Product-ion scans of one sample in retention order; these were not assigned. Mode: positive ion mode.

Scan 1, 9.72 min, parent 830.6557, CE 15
Big peaks [over 40%]: 136.0752, 483.7005, 493.1061, 598.5074, 625.3525, 627.7867, 659.3593, 708.0262, 749.8706, 757.8986, 761.9100, 769.7302, 788.0992, 794.7157

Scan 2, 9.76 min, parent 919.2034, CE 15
Big peaks [over 40%]: 227.1850, 832.3203, 839.1461, 841.1479, 842.5115, 846.8337, 850.7275, 854.3762, 876.1495, 877.5922, 882.4134, 885.3179, 895.4089, 903.0902

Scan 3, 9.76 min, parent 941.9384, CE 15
Mid-size peaks [10 to 40%]: 303.8976, 650.7942, 720.9514, 731.1486, 874.0981, 880.1887, 934.1691
Big peaks [over 40%]: 689.1210, 738.1187, 739.3926, 820.2595, 825.4381, 838.2281, 909.6107

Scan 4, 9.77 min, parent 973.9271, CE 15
Big peaks [over 40%]: 824.8857, 835.6606, 848.7831, 875.6545, 880.6157, 885.5444, 906.3027, 913.3212, 930.4577, 949.4312, 954.6652, 954.8021, 957.9114, 957.9541

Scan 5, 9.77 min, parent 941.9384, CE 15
Mid-size peaks [10 to 40%]: 694.8116, 815.8151, 891.0773, 893.7039, 896.9508
Big peaks [over 40%]: 240.9822, 655.3714, 811.9551, 816.5486, 833.8995, 838.9003, 845.8258, 863.9388, 874.4611

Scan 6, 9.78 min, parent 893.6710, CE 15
Big peaks [over 40%]: 86.0959, 807.6020, 816.9849, 822.5621, 832.5250, 836.5522, 859.1647, 870.7784, 871.0123, 884.8939, 887.4164, 887.9514, 891.9717, 893.6781

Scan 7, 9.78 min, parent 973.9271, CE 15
Big peaks [over 40%]: 84.0806, 159.0914, 709.4290, 779.6743, 792.0712, 821.2798, 832.6721, 862.0217, 872.9473, 877.2401, 879.1127, 895.0742, 967.9626, 969.7776

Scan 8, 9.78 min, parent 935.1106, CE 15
Mid-size peaks [10 to 40%]: 768.2995, 845.3267, 899.8447, 920.1467
Big peaks [over 40%]: 767.1529, 815.8512, 824.7435, 844.7758, 860.9212, 866.6234, 907.3360, 916.9533, 931.4974, 933.5229

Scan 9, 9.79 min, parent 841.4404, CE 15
Big peaks [over 40%]: 77.0139, 127.9682, 778.0798, 790.9345, 800.8213, 814.7543, 814.8417, 822.4581, 822.8027, 825.3631, 827.1823, 831.0097, 839.0637, 839.5732

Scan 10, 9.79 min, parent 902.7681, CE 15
Mid-size peaks [10 to 40%]: 418.3220, 748.5614, 751.6212, 766.9473, 812.0864, 902.7598
Big peaks [over 40%]: 687.8856, 777.0453, 814.6382, 854.8610, 870.3061, 878.7723, 887.2551, 894.3129

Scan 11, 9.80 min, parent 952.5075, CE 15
Big peaks [over 40%]: 129.1009, 691.9529, 699.9669, 799.7115, 803.4254, 916.0800, 933.2131, 933.4363, 938.3281, 941.8307, 941.9556, 942.6981, 948.2223, 948.5861

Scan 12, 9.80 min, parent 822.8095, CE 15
Mid-size peaks [10 to 40%]: 217.0849, 714.9290, 788.0510
Big peaks [over 40%]: 119.0509, 124.9800, 741.3799, 762.9154, 771.9974, 772.0574, 783.9741, 784.6388, 795.1622, 808.6956, 814.5649

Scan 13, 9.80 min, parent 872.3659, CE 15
Big peaks [over 40%]: 136.0775, 187.1436, 606.0361, 641.4693, 707.1177, 770.0165, 784.4267, 795.5532, 808.5109, 841.3991, 851.7224, 857.6838, 868.3939, 869.4115

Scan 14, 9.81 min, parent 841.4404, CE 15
Big peaks [over 40%]: 84.0802, 110.1295, 567.1151, 735.4360, 755.3051, 793.4965, 809.0187, 809.7585, 813.3264, 816.5953, 821.0054, 830.6695, 832.2691, 838.3671

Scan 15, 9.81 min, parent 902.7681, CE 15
Big peaks [over 40%]: 103.0198, 148.9103, 201.0849, 731.9726, 741.1350, 792.1198, 794.4080, 812.1136, 849.0414, 851.4879, 864.1749, 868.8359, 876.7282, 892.4335

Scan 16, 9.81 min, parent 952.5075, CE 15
Big peaks [over 40%]: 710.4655, 738.8461, 785.0216, 860.1949, 888.8459, 897.5496, 900.4594, 907.8726, 915.7709, 918.8796, 926.5656, 940.2003, 942.4263, 950.2729

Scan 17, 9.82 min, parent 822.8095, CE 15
Big peaks [over 40%]: 401.8935, 638.5615, 643.0331, 661.5687, 685.1382, 722.0156, 738.4929, 741.0674, 749.6873, 753.3857, 755.3938, 781.3912, 799.4291, 805.1816

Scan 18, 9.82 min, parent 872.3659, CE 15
Big peaks [over 40%]: 70.0634, 120.0811, 129.1020, 503.4605, 664.8899, 664.9527, 688.6636, 751.6229, 799.5167, 804.4871, 817.8004, 824.4620, 866.4750, 869.1219

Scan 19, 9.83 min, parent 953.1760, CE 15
Big peaks [over 40%]: 810.5798, 811.9118, 822.1899, 836.7355, 847.1220, 870.9591, 879.6891, 900.5635, 915.2308, 917.1349, 931.5221, 941.2561, 947.8077, 949.9195

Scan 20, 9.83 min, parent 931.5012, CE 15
Mid-size peaks [10 to 40%]: 303.8235, 662.4106, 818.5016, 839.1565
Big peaks [over 40%]: 780.2750, 790.1671, 801.5255, 802.2196, 864.7588, 917.8207, 926.3992, 927.2870, 929.3419, 929.9771

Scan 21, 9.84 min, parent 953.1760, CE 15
Big peaks [over 40%]: 86.0962, 745.9435, 791.1066, 836.5206, 853.1837, 859.6308, 877.1254, 923.8825, 927.4803, 932.9121, 934.6290, 939.0645, 941.7748, 948.9922

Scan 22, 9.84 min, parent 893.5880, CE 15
Big peaks [over 40%]: 752.6223, 771.6512, 801.0268, 802.2136, 821.4194, 846.5106, 867.9504, 872.0533, 872.0945, 885.8262, 888.0104, 889.6945, 890.2739, 890.6534

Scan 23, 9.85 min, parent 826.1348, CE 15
Big peaks [over 40%]: 86.0969, 120.0827, 129.1024, 214.1562, 500.2807, 670.2720, 672.3494, 707.3928, 718.5508, 733.7280, 774.7130, 781.6710, 798.2086, 801.7709

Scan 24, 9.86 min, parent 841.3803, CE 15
Mid-size peaks [10 to 40%]: 777.5365, 838.5807
Big peaks [over 40%]: 72.0345, 91.9676, 737.7263, 754.0298, 762.4214, 798.6279, 799.8227, 814.7292, 823.5079, 823.6462, 823.7824, 830.3655

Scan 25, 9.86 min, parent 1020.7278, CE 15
Big peaks [over 40%]: 706.3743, 771.3614, 780.1794, 783.7681, 784.4548, 845.2902, 887.0956, 922.8665, 935.9225, 971.7720, 1006.5891, 1014.0021, 1015.0251, 1018.0892

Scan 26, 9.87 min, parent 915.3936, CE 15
Big peaks [over 40%]: 671.0580, 701.4063, 761.1450, 767.3849, 774.1661, 806.5579, 834.9544, 837.2349, 876.4362, 886.8229, 897.7169, 901.5845, 908.3369, 911.9370

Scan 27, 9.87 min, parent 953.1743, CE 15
Mid-size peaks [10 to 40%]: 451.4611, 904.2011, 912.5037, 917.6476, 934.9635, 949.1569, 950.0202, 951.1426
Big peaks [over 40%]: 900.4629, 923.0660, 929.4183, 940.9998, 951.0272, 951.0981

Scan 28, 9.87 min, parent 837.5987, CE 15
Big peaks [over 40%]: 120.0824, 563.4959, 571.8497, 699.9473, 733.8712, 751.1921, 756.4403, 760.1816, 796.8925, 806.5730, 817.7994, 820.3579, 833.7816, 835.4569

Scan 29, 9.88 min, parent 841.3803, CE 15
Big peaks [over 40%]: 129.1024, 581.5703, 707.0964, 745.6559, 758.1237, 763.1277, 786.5730, 815.5641, 830.2931, 831.0374, 833.6038, 833.9495, 834.2885, 839.4372

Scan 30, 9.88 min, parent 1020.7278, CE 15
Big peaks [over 40%]: 640.1566, 792.3472, 833.8347, 856.7032, 858.8455, 896.4820, 983.8782, 993.2584, 994.7054, 1017.6425, 1018.3429, 1018.8609, 1018.8798, 1019.0182

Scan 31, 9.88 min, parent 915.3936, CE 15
Big peaks [over 40%]: 70.0658, 86.0983, 672.3245, 733.3788, 766.8241, 808.5402, 837.1087, 899.4686, 900.1807, 902.0459, 906.5035, 907.3161, 910.9205, 913.8714

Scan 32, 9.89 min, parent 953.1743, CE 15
Mid-size peaks [10 to 40%]: 725.3546, 773.1085, 825.6771, 875.6496, 880.6141, 893.9927, 902.9647, 927.9097, 927.9772, 937.9653, 943.5633
Big peaks [over 40%]: 839.3211, 929.4911, 943.4766

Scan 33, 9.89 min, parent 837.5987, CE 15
Big peaks [over 40%]: 84.0798, 169.9859, 575.0790, 689.8648, 692.3424, 697.7631, 708.3871, 740.5609, 744.0319, 793.6196, 809.2913, 814.2364, 830.7405, 833.7051

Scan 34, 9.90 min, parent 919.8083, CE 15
Big peaks [over 40%]: 74.9746, 507.5477, 792.4203, 809.2023, 841.8292, 854.7228, 887.0363, 891.1166, 892.8069, 899.7575, 904.6039, 909.4124, 909.7014, 911.5345

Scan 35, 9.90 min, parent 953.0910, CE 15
Big peaks [over 40%]: 473.0807, 624.5662, 821.6700, 872.2558, 885.2396, 891.9703, 910.5120, 913.1708, 915.8082, 922.1627, 922.4882, 941.3036, 941.4238, 949.3397

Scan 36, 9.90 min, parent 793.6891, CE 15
Big peaks [over 40%]: 86.0952, 129.1020, 136.0751, 477.7826, 583.2632, 590.2143, 633.6727, 664.7565, 717.9254, 718.3291, 744.8517, 771.0122, 775.8900, 780.1239

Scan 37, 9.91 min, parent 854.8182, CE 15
Mid-size peaks [10 to 40%]: 215.0732, 589.7433, 641.6242, 741.0280, 783.2238, 785.4447, 815.5626, 837.5874
Big peaks [over 40%]: 136.0770, 670.2241, 729.8138, 813.4359, 823.0984, 838.3168

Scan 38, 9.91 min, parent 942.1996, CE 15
Big peaks [over 40%]: 228.0945, 670.1235, 709.8242, 750.2921, 828.8012, 830.7654, 858.4274, 874.6052, 879.4615, 919.5011, 924.4212, 928.5786, 931.4915, 938.3169

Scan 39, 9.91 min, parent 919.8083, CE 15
Big peaks [over 40%]: 70.0651, 224.1293, 615.4319, 679.7360, 696.5325, 698.9718, 699.8953, 718.0505, 731.0074, 745.3812, 815.5524, 855.7132, 863.7511, 901.9708

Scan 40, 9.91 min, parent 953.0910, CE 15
Big peaks [over 40%]: 838.9560, 848.4560, 863.0578, 901.9385, 902.4907, 904.7045, 917.1654, 932.0521, 934.8434, 935.1457, 941.3568, 941.8854, 946.3978, 949.4692

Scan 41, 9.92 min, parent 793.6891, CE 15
Big peaks [over 40%]: 84.0803, 120.0816, 575.4642, 645.6108, 647.6611, 653.1960, 681.5339, 704.6457, 717.4237, 730.7858, 742.9044, 754.1000, 781.7808, 791.5706

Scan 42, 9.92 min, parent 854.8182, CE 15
Big peaks [over 40%]: 120.0808, 129.1016, 641.4941, 660.5040, 706.2292, 731.0184, 766.2626, 767.7097, 786.7997, 804.9825, 805.2806, 821.8699, 835.6990, 848.0906

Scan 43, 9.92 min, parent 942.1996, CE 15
Mid-size peaks [10 to 40%]: 518.3038, 697.9435, 853.0943, 859.2236, 872.6785, 902.1388, 925.2979
Big peaks [over 40%]: 522.2482, 725.8752, 799.4241, 831.8877, 861.7582, 909.4504, 939.4866

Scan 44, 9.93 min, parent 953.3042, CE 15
Big peaks [over 40%]: 387.8529, 758.1036, 758.5629, 805.5499, 816.1510, 846.0742, 862.1323, 870.0174, 900.8961, 908.8838, 909.6812, 922.7350, 924.9989, 944.0389

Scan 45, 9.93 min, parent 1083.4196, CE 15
Big peaks [over 40%]: 576.0698, 672.7351, 805.4094, 810.8105, 889.4394, 922.7031, 953.2834, 982.7881, 1001.3748, 1038.1879, 1058.6086, 1059.5687, 1067.6692, 1074.9976

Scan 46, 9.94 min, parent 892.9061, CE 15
Mid-size peaks [10 to 40%]: 697.3770, 754.6551, 862.5394
Big peaks [over 40%]: 746.0639, 838.5573, 868.5909, 877.8083, 879.6989, 882.0239, 886.4192, 887.1463, 887.2958, 889.5695, 890.2275

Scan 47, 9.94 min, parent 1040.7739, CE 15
Mid-size peaks [10 to 40%]: 756.2584, 832.0043, 977.3004
Big peaks [over 40%]: 84.0448, 112.1511, 130.9087, 756.9447, 875.1863, 978.1774, 990.5117, 991.3443, 1012.8128, 1025.1704, 1039.2476

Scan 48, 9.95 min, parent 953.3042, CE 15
Mid-size peaks [10 to 40%]: 486.0410, 838.5800, 881.9262, 909.4044, 925.8892, 933.1250, 948.1993, 951.6863
Big peaks [over 40%]: 816.8514, 861.1249, 935.9596, 940.0627, 941.7863, 953.2901

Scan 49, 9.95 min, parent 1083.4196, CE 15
Mid-size peaks [10 to 40%]: 747.2822, 934.6290
Big peaks [over 40%]: 333.3307, 645.5609, 825.3198, 870.6320, 872.8188, 960.4755, 975.6817, 1010.5364, 1018.0990, 1050.5156, 1067.8320, 1072.0016

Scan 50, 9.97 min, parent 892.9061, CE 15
Big peaks [over 40%]: 129.1009, 559.7592, 768.9612, 801.1489, 801.8354, 812.8054, 823.8318, 856.4745, 858.8108, 863.6722, 863.8270, 874.1888, 878.6134, 888.1166

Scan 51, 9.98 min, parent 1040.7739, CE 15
Big peaks [over 40%]: 636.5190, 658.6348, 718.3811, 757.8767, 812.8042, 861.1957, 868.6000, 908.2911, 910.7097, 934.9101, 947.6664, 962.6374, 1026.6741, 1034.7111

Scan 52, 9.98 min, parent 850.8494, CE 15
Big peaks [over 40%]: 84.0809, 120.0813, 235.1065, 250.1521, 569.2742, 639.3311, 640.8368, 692.3563, 744.6021, 769.9935, 809.0715, 813.1581, 826.8833, 832.6691

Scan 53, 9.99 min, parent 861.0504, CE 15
Mid-size peaks [10 to 40%]: 78.8801, 169.1756, 293.8063, 771.6513, 819.4961, 823.7026, 835.9987, 845.1907, 845.8516
Big peaks [over 40%]: 53.0700, 800.2379, 808.4779, 840.7106, 847.2814

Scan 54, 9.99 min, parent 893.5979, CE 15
Big peaks [over 40%]: 136.0748, 180.1861, 260.0865, 697.0090, 736.8329, 741.0493, 764.5219, 768.6799, 811.6432, 861.5483, 865.5236, 880.1861, 884.8561, 891.5005

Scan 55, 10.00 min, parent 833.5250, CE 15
Big peaks [over 40%]: 86.0989, 120.0821, 225.0979, 543.9861, 660.5910, 674.2039, 734.2485, 743.7972, 748.9714, 751.2007, 768.7983, 810.6541, 827.0402, 831.7485

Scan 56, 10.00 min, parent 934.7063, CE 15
Mid-size peaks [10 to 40%]: 86.0972, 590.6835, 717.7197, 722.6758, 737.2489, 786.2040, 791.2206, 874.9522, 880.5638, 892.1683, 913.4973, 930.0755, 931.9335
Big peaks [over 40%]: 365.3462

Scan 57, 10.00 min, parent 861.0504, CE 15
Big peaks [over 40%]: 70.0647, 725.7889, 744.6911, 779.4237, 802.0156, 804.8284, 837.2301, 837.2618, 842.2340, 842.9221, 844.8285, 847.8203, 852.9470, 857.8376

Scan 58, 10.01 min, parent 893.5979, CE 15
Big peaks [over 40%]: 146.9135, 522.2825, 792.6819, 832.8468, 841.3404, 850.6068, 858.0603, 860.2454, 876.0411, 882.9673, 884.5885, 885.5439, 886.1089, 891.1204

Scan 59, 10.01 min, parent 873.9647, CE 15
Big peaks [over 40%]: 120.0806, 136.0744, 194.1275, 683.3583, 693.6340, 735.6389, 742.9126, 766.1458, 768.7216, 777.9872, 786.7979, 810.4328, 871.7075, 872.2950

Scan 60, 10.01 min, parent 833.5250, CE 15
Big peaks [over 40%]: 86.0960, 120.0816, 222.1290, 433.7344, 513.2650, 659.7028, 676.6082, 697.7667, 701.7030, 720.9140, 736.8171, 818.4392, 819.6967, 819.7653

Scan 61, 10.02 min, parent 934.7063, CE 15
Mid-size peaks [10 to 40%]: 765.6223, 821.0287, 878.7741
Big peaks [over 40%]: 602.0057, 655.3922, 681.7298, 730.1252, 769.6170, 816.8458, 824.9822, 826.6552, 885.2088, 891.6044, 926.0167

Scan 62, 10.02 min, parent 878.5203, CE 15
Mid-size peaks [10 to 40%]: 58.9287, 110.0653, 129.9251, 322.3418, 801.5026, 838.2915, 848.5492, 876.3369
Big peaks [over 40%]: 767.8807, 804.2401, 818.6677, 839.8874, 859.8007, 875.1568

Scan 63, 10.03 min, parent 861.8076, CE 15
Big peaks [over 40%]: 207.8696, 630.4648, 673.1798, 677.9532, 691.2806, 692.0952, 759.7526, 782.0290, 784.3956, 842.2570, 846.0168, 846.4048, 847.6196, 858.4370

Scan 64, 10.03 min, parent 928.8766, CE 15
Mid-size peaks [10 to 40%]: 769.9933, 793.1825, 793.6197, 798.4016, 806.4000, 880.7953, 912.1958, 916.4969, 923.6235
Big peaks [over 40%]: 250.0972, 618.8604, 719.3714, 832.0908, 867.7137

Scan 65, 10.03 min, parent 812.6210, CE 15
Mid-size peaks [10 to 40%]: 426.7370, 515.9574, 636.8331, 739.2393, 779.2281, 790.9435, 796.5229, 799.3496, 806.3978
Big peaks [over 40%]: 366.4435, 414.7838, 688.9189, 701.1791, 744.0154

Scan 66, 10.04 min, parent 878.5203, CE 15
Big peaks [over 40%]: 84.0804, 442.3984, 569.1075, 663.7552, 675.6209, 676.5855, 693.4186, 699.2376, 742.1436, 827.0020, 832.3159, 837.1750, 845.5721, 853.4719

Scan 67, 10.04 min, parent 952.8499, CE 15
Mid-size peaks [10 to 40%]: 717.9213, 854.9883, 934.3400
Big peaks [over 40%]: 769.9948, 795.4544, 864.9064, 884.1055, 899.1725, 904.2784, 921.7867, 923.8397, 947.8535, 948.1060, 950.3569

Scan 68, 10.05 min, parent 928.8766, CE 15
Big peaks [over 40%]: 616.5517, 687.8328, 784.9496, 833.7897, 846.5808, 847.8423, 850.4154, 878.2688, 881.2573, 885.9423, 896.0414, 901.4468, 907.4979, 919.9901

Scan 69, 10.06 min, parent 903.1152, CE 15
Big peaks [over 40%]: 113.8754, 189.1298, 278.8478, 334.2887, 734.6461, 811.5389, 816.4366, 856.2267, 866.4572, 876.6050, 882.0380, 885.5831, 894.9634, 897.1330

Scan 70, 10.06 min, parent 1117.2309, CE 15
Mid-size peaks [10 to 40%]: 804.7001, 952.9080, 1043.7968
Big peaks [over 40%]: 720.3681, 749.2672, 909.3157, 1011.3558, 1056.5742, 1058.2162, 1070.8452, 1072.9384, 1085.3340, 1089.9249, 1097.3485

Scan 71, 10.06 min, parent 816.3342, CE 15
Mid-size peaks [10 to 40%]: 129.1031, 673.0298, 707.8237, 708.3910, 711.3574, 742.2144, 743.4145, 772.2192, 796.4293, 796.9086, 798.0960, 806.1432, 810.4056
Big peaks [over 40%]: 794.7575

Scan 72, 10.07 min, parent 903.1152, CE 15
Mid-size peaks [10 to 40%]: 559.1745, 674.6126, 728.0462, 833.9561, 841.2432, 856.2239, 870.1530, 876.6962, 891.4706
Big peaks [over 40%]: 231.1613, 709.7275, 759.1840, 851.0718, 869.1890

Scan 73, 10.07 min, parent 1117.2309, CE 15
Big peaks [over 40%]: 321.2735, 740.7382, 819.7083, 862.4656, 866.4564, 875.9648, 884.1204, 887.7949, 913.3092, 958.2276, 1007.6302, 1057.1056, 1064.4679, 1109.8068

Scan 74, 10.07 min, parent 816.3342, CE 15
Mid-size peaks [10 to 40%]: 113.0684, 159.0882, 444.7074, 677.0607, 684.7288, 686.8578, 696.1228, 752.6493, 753.1295, 785.4886, 795.8502, 796.4153, 797.2197
Big peaks [over 40%]: 230.7324

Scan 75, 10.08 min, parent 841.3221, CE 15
Big peaks [over 40%]: 57.0817, 64.9643, 174.8324, 311.8976, 373.4494, 722.5551, 728.1489, 761.8444, 781.8400, 791.6739, 825.8719, 829.4922, 829.5504, 839.1978

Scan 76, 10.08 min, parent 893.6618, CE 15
Big peaks [over 40%]: 120.0816, 682.1751, 757.4256, 760.5913, 784.4300, 830.5873, 832.7023, 861.6957, 864.0434, 865.5239, 870.1723, 872.2625, 873.1218, 883.5471

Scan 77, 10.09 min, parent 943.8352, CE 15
Mid-size peaks [10 to 40%]: 261.0923, 509.0155, 541.6646, 731.5471, 755.7126, 797.8978, 819.9993, 853.8032, 857.5430, 858.9631, 888.6385, 920.8434
Big peaks [over 40%]: 86.1116, 791.2582

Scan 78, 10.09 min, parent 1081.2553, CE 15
Big peaks [over 40%]: 337.7255, 744.7990, 782.1859, 825.2062, 838.2871, 898.9384, 909.2702, 933.3403, 952.6205, 957.6624, 1023.8193, 1040.0527, 1062.8075, 1079.1527

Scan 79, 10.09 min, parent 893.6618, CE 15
Big peaks [over 40%]: 84.0436, 592.6914, 721.3867, 767.1082, 774.9821, 789.4262, 799.5666, 808.1773, 821.1425, 851.0908, 870.6559, 880.3784, 885.4543, 886.2916

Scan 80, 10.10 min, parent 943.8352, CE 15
Big peaks [over 40%]: 84.0803, 226.1510, 725.4868, 732.6967, 811.6182, 822.4175, 827.7822, 834.9649, 894.9556, 896.5552, 896.6881, 917.6751, 941.4439, 942.1813

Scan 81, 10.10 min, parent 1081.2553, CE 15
Mid-size peaks [10 to 40%]: 778.3689, 888.4485, 966.1891, 1069.2297
Big peaks [over 40%]: 703.3223, 863.8326, 884.2032, 953.2797, 963.9797, 991.4052, 994.8501, 1018.3293, 1035.8770, 1044.5352

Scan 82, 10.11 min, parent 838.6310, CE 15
Mid-size peaks [10 to 40%]: 168.9514, 683.9774
Big peaks [over 40%]: 56.8912, 60.9265, 70.9776, 127.1084, 746.5525, 752.4575, 754.2707, 778.8077, 798.3801, 830.0665, 832.1772, 835.9708

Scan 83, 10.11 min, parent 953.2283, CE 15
Big peaks [over 40%]: 424.3473, 623.3775, 738.8401, 745.1452, 785.4605, 795.0551, 814.4416, 857.9254, 893.0080, 903.4832, 922.8029, 946.6517, 947.8930, 951.5508

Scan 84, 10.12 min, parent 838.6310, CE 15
Mid-size peaks [10 to 40%]: 635.0144
Big peaks [over 40%]: 70.0664, 84.0802, 168.1143, 384.7386, 529.2800, 543.5416, 594.3054, 665.7127, 721.5948, 768.5339, 776.3087, 783.4480, 784.0682

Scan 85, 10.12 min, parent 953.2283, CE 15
Big peaks [over 40%]: 129.1019, 746.8582, 834.5952, 842.4087, 855.7869, 860.7526, 865.0692, 878.0132, 884.1674, 892.4590, 921.6319, 943.1494, 946.8395, 947.0315

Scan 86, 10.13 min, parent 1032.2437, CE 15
Big peaks [over 40%]: 58.0789, 159.2044, 782.0895, 807.1639, 862.3293, 919.2484, 962.0793, 962.4637, 994.8201, 995.8844, 996.4781, 1005.0640, 1016.0519, 1016.2319

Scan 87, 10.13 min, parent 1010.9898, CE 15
Big peaks [over 40%]: 236.2261, 714.4990, 749.6772, 788.6503, 862.8415, 880.0843, 887.6077, 921.5228, 925.6441, 944.9373, 969.6457, 984.2785, 984.7596, 991.3013

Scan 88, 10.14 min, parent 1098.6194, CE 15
Mid-size peaks [10 to 40%]: 646.4331, 828.2266, 928.1686, 1001.7632, 1001.9332, 1017.8411, 1063.1417
Big peaks [over 40%]: 320.9182, 830.5514, 845.4158, 904.8265, 935.9329, 1031.3167, 1069.1146

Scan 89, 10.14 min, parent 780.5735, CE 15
Mid-size peaks [10 to 40%]: 110.0699, 201.1209, 503.1987, 591.9680, 623.7670, 645.2613, 770.9290
Big peaks [over 40%]: 587.6421, 602.6232, 603.7531, 646.4723, 707.7825, 711.0074, 775.3957

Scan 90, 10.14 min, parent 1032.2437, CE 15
Big peaks [over 40%]: 538.7430, 710.7335, 724.3629, 750.3385, 750.7107, 799.8004, 811.4481, 841.0721, 933.2934, 945.9811, 971.4874, 972.3057, 1002.6624, 1027.4009

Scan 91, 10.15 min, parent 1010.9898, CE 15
Big peaks [over 40%]: 173.1273, 696.3992, 820.1625, 830.4208, 840.1755, 848.3329, 873.1601, 892.1161, 908.4031, 921.7982, 944.9345, 962.0287, 984.2131, 997.4299

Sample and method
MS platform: Waters SYNAPT G2-S
